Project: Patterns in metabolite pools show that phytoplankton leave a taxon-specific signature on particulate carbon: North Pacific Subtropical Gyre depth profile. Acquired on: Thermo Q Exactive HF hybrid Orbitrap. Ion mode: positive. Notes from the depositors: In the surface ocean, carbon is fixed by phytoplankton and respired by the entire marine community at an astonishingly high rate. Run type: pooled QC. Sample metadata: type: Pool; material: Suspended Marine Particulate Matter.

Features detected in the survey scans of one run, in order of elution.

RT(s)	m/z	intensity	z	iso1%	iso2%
29	143.045	5.5e4	-	-	-
29	171.102	4.6e4	-	-	-
29	213.282	4.2e4	-	-	-
29	214.902	4.2e4	-	-	-
30	143.040	3.1e5	-	-	-
30	120.024	2.2e5	-	-	-
30	158.003	1.8e5	-	-	-
30	132.066	1.2e5	-	-	-
30	130.008	9.9e4	-	-	-
30	148.019	6.2e4	-	-	-
30	184.072	4.0e4	-	-	-
30	186.088	1.2e5	-	-	-
30	188.103	1.0e5	-	-	-
30	130.050	4.7e4	-	-	-
30	155.082	1.2e5	-	-	-
30	175.072	6.9e4	-	-	-
31	143.082	1.6e5	-	-	-
31	161.056	6.0e4	-	-	-
31	148.061	6.0e4	-	-	-
31	214.115	7.7e4	-	-	-
31	188.564	5.3e4	-	-	-
32	183.989	4.0e4	-	-	-
32	171.088	4.0e4	-	-	-
33	134.045	1.5e5	-	-	-
33	99.014	4.8e4	-	-	-
33	278.027	1.0e5	-	-	-
33	116.002	7.8e4	-	-	-
33	132.077	6.0e4	-	-	-
33	139.982	6.6e4	-	-	-
33	102.971	4.0e4	-	-	-
35	195.025	5.0e5	-	-	-
35	194.041	3.7e5	-	-	-
35	182.033	2.7e5	-	-	-
35	150.028	3.4e5	-	-	-
35	166.046	2.5e5	-	-	-
35	268.993	5.0e5	-	-	-
35	159.017	2.4e5	-	-	-
35	330.941	5.7e5	-	-	-
35	261.462	5.6e5	-	-	-
35	333.430	5.3e5	-	-	-
35	327.279	5.0e5	3	79	-
35	279.978	5.0e5	-	-	-
35	274.460	5.0e5	-	-	-
35	339.946	5.0e5	-	-	-
35	340.447	4.8e5	-	-	-
35	299.943	4.3e5	-	-	-
36	265.967	5.6e5	-	-	-
36	104.908	5.4e5	-	-	-
36	413.899	5.1e5	-	-	-
36	390.909	4.8e5	-	-	-
36	279.960	4.7e5	-	-	-
36	207.485	4.7e5	-	-	-
36	469.888	4.0e5	-	-	-
36	316.943	3.8e5	-	-	-
36	161.515	2.8e5	-	-	-
36	114.559	5.8e5	-	-	-
36	231.108	5.2e5	-	-	-
36	240.042	5.2e5	-	-	-
36	438.903	5.1e5	-	-	-
36	260.555	4.9e5	-	-	-
36	410.917	4.9e5	-	-	-
36	222.640	4.9e5	-	-	-
36	296.461	4.8e5	-	-	-
36	359.443	4.8e5	-	-	-
36	208.040	4.7e5	-	-	-
36	149.008	4.7e5	-	-	-
36	176.524	4.7e5	-	-	-
36	276.440	4.7e5	-	-	-
36	287.299	4.5e5	-	-	-
36	229.946	4.3e5	-	-	-
36	273.950	4.2e5	-	-	-
36	409.920	4.1e5	-	-	-
36	472.866	4.1e5	-	-	-
36	156.503	4.0e5	-	-	-
36	283.955	3.9e5	-	-	-
36	309.939	3.8e5	-	-	-
36	221.958	3.6e5	-	-	-
36	134.082	3.4e5	-	-	-
36	176.493	3.3e5	-	-	-
36	197.041	3.1e5	-	-	-
36	365.927	5.9e5	2	66	-
36	484.374	5.8e5	-	-	-
36	366.925	5.8e5	-	-	-
36	315.976	5.8e5	-	-	-
36	155.514	5.7e5	-	-	-
36	483.375	5.7e5	-	-	-
36	367.400	5.6e5	-	-	-
36	300.441	5.5e5	-	-	-
36	357.920	5.5e5	-	-	-
36	234.482	5.3e5	-	-	-
36	312.456	5.2e5	-	-	-
36	437.404	5.1e5	-	-	-
36	372.900	5.0e5	-	-	-
36	173.023	4.9e5	-	-	-
36	140.534	4.9e5	-	-	-
36	213.982	4.8e5	-	-	-
36	271.448	4.8e5	-	-	-
36	178.015	4.8e5	-	-	-
36	231.975	4.7e5	-	-	-
36	246.989	4.7e5	-	-	-
